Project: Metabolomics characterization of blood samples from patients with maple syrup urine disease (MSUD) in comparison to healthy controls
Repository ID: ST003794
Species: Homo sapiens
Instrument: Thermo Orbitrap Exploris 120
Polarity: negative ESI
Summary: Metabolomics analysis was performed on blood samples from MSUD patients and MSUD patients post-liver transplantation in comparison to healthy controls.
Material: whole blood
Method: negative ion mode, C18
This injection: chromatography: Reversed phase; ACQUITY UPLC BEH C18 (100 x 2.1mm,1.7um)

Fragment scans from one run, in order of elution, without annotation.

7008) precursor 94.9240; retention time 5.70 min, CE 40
77.817 6
78.958 48
79.957 9
86.179 7
94.924 100

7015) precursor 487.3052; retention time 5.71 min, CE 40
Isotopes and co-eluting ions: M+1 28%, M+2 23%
90.627 8
98.419 7
114.432 8
487.304 100

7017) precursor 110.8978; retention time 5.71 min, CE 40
55.198 65
110.898 100

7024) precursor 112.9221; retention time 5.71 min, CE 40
92.058 7
102.988 15
112.922 100

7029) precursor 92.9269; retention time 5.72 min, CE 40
74.017 4
80.058 6
92.927 100

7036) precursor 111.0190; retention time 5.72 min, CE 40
63.012 12
111.019 100

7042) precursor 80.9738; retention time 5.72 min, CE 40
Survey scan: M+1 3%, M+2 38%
58.763 100

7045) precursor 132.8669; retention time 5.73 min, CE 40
92.024 7
99.924 8
107.036 3
115.919 4
132.866 100

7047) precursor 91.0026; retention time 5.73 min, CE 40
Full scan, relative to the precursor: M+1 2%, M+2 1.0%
56.251 100
64.261 98

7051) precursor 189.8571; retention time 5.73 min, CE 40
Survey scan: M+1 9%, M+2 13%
61.987 21
102.948 11
127.870 7
143.865 100
144.866 7
145.861 20
161.875 15
189.859 10

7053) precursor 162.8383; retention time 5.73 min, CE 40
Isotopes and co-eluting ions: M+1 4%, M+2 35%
147.044 1
162.838 100

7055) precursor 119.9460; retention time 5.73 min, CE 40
52.751 3
57.167 4
61.987 100
62.295 4
76.964 7
92.959 49

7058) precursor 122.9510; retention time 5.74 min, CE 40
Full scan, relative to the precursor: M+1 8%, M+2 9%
54.562 23
58.216 25
61.987 24
94.955 100

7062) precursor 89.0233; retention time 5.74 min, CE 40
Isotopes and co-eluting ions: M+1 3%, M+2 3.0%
71.013 2
87.008 2
89.023 100

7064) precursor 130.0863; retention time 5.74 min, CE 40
61.987 15
86.993 8
102.988 44
103.001 7
130.086 100

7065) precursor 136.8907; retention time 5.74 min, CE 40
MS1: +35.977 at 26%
61.987 6
94.930 27
110.925 100
136.891 23

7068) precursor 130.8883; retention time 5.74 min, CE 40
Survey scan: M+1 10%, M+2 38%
61.988 1
102.987 2
115.920 1
130.888 100

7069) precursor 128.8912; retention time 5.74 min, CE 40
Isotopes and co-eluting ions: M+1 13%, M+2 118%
61.987 1
102.987 2
128.891 100

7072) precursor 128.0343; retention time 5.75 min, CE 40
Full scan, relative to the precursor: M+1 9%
127.870 30
128.034 100

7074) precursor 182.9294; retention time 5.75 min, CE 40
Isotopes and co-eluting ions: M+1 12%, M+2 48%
61.987 100
182.929 51

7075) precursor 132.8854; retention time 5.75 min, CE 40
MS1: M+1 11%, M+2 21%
92.024 4
115.919 3
132.885 100

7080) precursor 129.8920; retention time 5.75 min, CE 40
102.987 25
129.892 100

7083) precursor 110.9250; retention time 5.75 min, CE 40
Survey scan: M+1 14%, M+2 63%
62.057 5
68.995 7
91.922 6
110.925 100

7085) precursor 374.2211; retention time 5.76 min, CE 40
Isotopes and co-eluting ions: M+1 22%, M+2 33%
130.886 15
218.961 16
249.045 15
374.223 100

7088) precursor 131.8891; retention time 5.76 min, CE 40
80.066 6
103.989 7
115.920 12
131.889 100

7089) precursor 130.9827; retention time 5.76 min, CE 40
78.049 27
102.988 100
103.989 26
115.920 63

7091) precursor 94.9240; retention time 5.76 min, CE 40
78.958 72
79.957 8
94.924 100

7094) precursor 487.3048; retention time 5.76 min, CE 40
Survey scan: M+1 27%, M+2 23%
215.824 8
303.121 8
326.349 6
391.775 6
487.305 100

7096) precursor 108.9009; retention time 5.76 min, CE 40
63.724 73
108.900 100

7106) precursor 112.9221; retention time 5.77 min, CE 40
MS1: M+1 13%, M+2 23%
67.813 6
102.987 11
112.922 100

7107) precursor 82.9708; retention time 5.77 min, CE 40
72.396 86
80.146 100

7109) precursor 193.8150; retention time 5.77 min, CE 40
61.987 10
158.846 9
160.819 2
160.841 100
164.963 2
193.815 4

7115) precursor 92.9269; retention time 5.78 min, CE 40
92.927 100

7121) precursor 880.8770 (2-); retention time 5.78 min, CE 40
124.039 13
145.097 11
149.034 13
151.050 10
155.045 68
156.041 10
179.120 13
214.117 10
214.158 16
309.225 13
327.237 9
469.308 11
636.405 19
662.398 10
727.330 18
727.822 17
728.306 10
736.326 28
736.833 22
737.317 14
775.825 20
776.831 12
784.846 56
785.338 60
785.842 23
854.366 11
862.356 9
862.862 50
863.361 46
863.854 17
871.475 12
871.872 100
872.370 96
872.866 53
873.338 12
882.383 21

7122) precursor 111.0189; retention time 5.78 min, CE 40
68.995 23
76.901 14
111.019 100

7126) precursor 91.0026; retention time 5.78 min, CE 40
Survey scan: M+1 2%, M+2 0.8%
68.603 100

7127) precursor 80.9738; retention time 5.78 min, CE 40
56.098 81
70.623 100

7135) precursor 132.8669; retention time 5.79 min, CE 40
79.911 3
80.057 3
86.092 3
92.024 8
99.925 6
115.919 6
132.866 100

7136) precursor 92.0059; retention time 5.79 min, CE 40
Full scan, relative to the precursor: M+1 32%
77.089 100

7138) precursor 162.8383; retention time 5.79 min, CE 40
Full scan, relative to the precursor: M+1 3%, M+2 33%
162.838 100
162.887 1
162.903 1
